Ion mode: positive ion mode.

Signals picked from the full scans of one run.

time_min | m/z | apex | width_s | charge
3.22 | 218.151 | 4.4e3 | 6 | -
3.23 | 544.317 | 4.1e3 | 2 | -
3.23 | 791.423 | 2.0e4 | 2 | 2
3.23 | 633.543 | 1.9e4 | 2 | -
3.23 | 791.169 | 1.2e4 | 3 | 2
3.23 | 633.141 | 1.1e4 | 2 | -
3.23 | 670.885 | 5.3e3 | 3 | -
3.23 | 800.908 | 4.3e3 | 2 | -
3.24 | 633.336 | 1.8e4 | 3 | -
3.24 | 633.744 | 1.2e4 | 2 | -
3.24 | 791.920 | 1.0e4 | 3 | -
3.24 | 670.631 | 5.3e3 | 2 | -
3.24 | 633.950 | 4.9e3 | 2 | -
3.24 | 641.122 | 4.8e3 | 3 | -
3.24 | 645.348 | 9.5e3 | 3 | 2
3.25 | 533.793 | 1.3e4 | 2 | -
3.25 | 645.597 | 1.3e4 | 2 | 2
3.25 | 671.843 | 1.2e4 | 2 | 2
3.25 | 645.338 | 1.1e4 | 3 | 2
3.25 | 545.554 | 6.5e3 | 3 | -
3.25 | 860.116 | 5.2e3 | 2 | 3
3.25 | 655.081 | 4.6e3 | 2 | -
3.25 | 655.336 | 4.5e3 | 2 | -
3.25 | 726.735 | 4.4e3 | 2 | 3
3.25 | 232.169 | 8.8e3 | 2 | -
3.25 | 641.330 | 8.7e3 | 4 | -
3.25 | 174.127 | 6.5e3 | 2 | -
3.26 | 622.346 | 2.1e4 | 2 | 2
3.26 | 259.199 | 1.8e4 | 2 | -
3.26 | 633.838 | 6.4e3 | 2 | 2
3.26 | 259.203 | 1.8e4 | 2 | -
3.26 | 255.945 | 1.0e4 | 8 | -
3.26 | 427.883 | 1.0e4 | 2 | 3
3.26 | 203.063 | 8.5e3 | 4 | -
3.26 | 404.237 | 5.0e3 | 2 | -
3.27 | 666.345 | 7.0e3 | 3 | 2
3.27 | 567.298 | 5.5e3 | 2 | 2
3.27 | 732.061 | 4.3e3 | 2 | 3
3.27 | 272.936 | 6.8e3 | 6 | -
3.27 | 732.389 | 5.6e3 | 5 | 1
3.28 | 256.168 | 8.0e3 | 2 | -
3.28 | 553.778 | 6.0e3 | 3 | -
3.28 | 556.997 | 5.7e3 | 2 | -
3.28 | 553.529 | 5.0e3 | 3 | 2
3.28 | 609.993 | 1.1e4 | 2 | 3
3.29 | 440.859 | 2.4e4 | 2 | 3
3.29 | 660.784 | 8.1e3 | 2 | 2
3.29 | 652.801 | 5.5e3 | 2 | 2
3.30 | 464.540 | 1.4e4 | 3 | 3
3.30 | 576.310 | 6.5e3 | 3 | 3
3.30 | 348.655 | 5.1e3 | 2 | -
3.30 | 656.970 | 5.0e3 | 3 | -
3.30 | 687.675 | 4.8e3 | 2 | -
3.30 | 557.636 | 1.1e4 | 2 | -
3.30 | 487.746 | 7.2e3 | 2 | 2
3.30 | 656.767 | 5.0e3 | 2 | -
3.30 | 547.478 | 4.8e3 | 2 | -
3.30 | 471.941 | 4.8e3 | 2 | 3
3.30 | 315.079 | 4.8e3 | 2 | -
3.31 | 796.334 | 2.9e4 | 2 | 1
3.31 | 643.259 | 2.6e4 | 2 | 1
3.31 | 812.297 | 2.2e4 | 2 | 1
3.31 | 398.664 | 1.9e4 | 2 | 2
3.31 | 557.310 | 1.4e4 | 2 | -
3.31 | 417.636 | 1.3e4 | 2 | 2
3.31 | 572.219 | 1.1e4 | 2 | 1
3.31 | 512.765 | 8.9e3 | 2 | 2
3.31 | 512.516 | 7.5e3 | 2 | 2
3.31 | 487.997 | 7.3e3 | 3 | -
3.31 | 399.663 | 6.4e3 | 2 | -
3.31 | 649.994 | 6.1e3 | 2 | 3
3.31 | 444.599 | 4.9e3 | 2 | -
3.31 | 683.011 | 4.4e3 | 2 | -
3.31 | 567.259 | 4.4e3 | 1 | -
3.31 | 776.354 | 4.3e3 | 2 | -
3.31 | 586.239 | 4.2e3 | 1 | 2
3.31 | 528.721 | 9.9e3 | 2 | 2
3.31 | 645.659 | 5.9e3 | 3 | 3
3.31 | 756.343 | 5.8e3 | 2 | -
3.31 | 520.733 | 4.1e3 | 2 | 2
3.31 | 596.320 | 4.1e3 | 2 | -
3.32 | 569.809 | 7.3e3 | 2 | -
3.32 | 759.071 | 5.7e3 | 2 | 3
3.32 | 285.131 | 1.5e4 | 2 | -
3.32 | 752.399 | 1.2e4 | 2 | 2
3.32 | 743.396 | 8.7e3 | 3 | 3
3.32 | 752.137 | 7.2e3 | 2 | 2
3.32 | 569.307 | 5.2e3 | 2 | -
3.32 | 569.595 | 5.0e3 | 2 | 3
3.32 | 620.011 | 4.3e3 | 2 | -
3.32 | 570.061 | 4.2e3 | 2 | -
3.33 | 185.114 | 2.0e4 | 2 | -
3.33 | 272.933 | 6.8e3 | 7 | -
3.33 | 762.709 | 6.7e3 | 2 | 3
3.33 | 591.643 | 4.6e3 | 2 | -
3.33 | 689.017 | 2.7e4 | 2 | 3
3.33 | 611.975 | 1.1e4 | 2 | 3
3.33 | 705.138 | 7.5e3 | 2 | -
3.33 | 526.501 | 6.0e3 | 2 | 2
3.33 | 939.849 | 4.3e3 | 1 | -
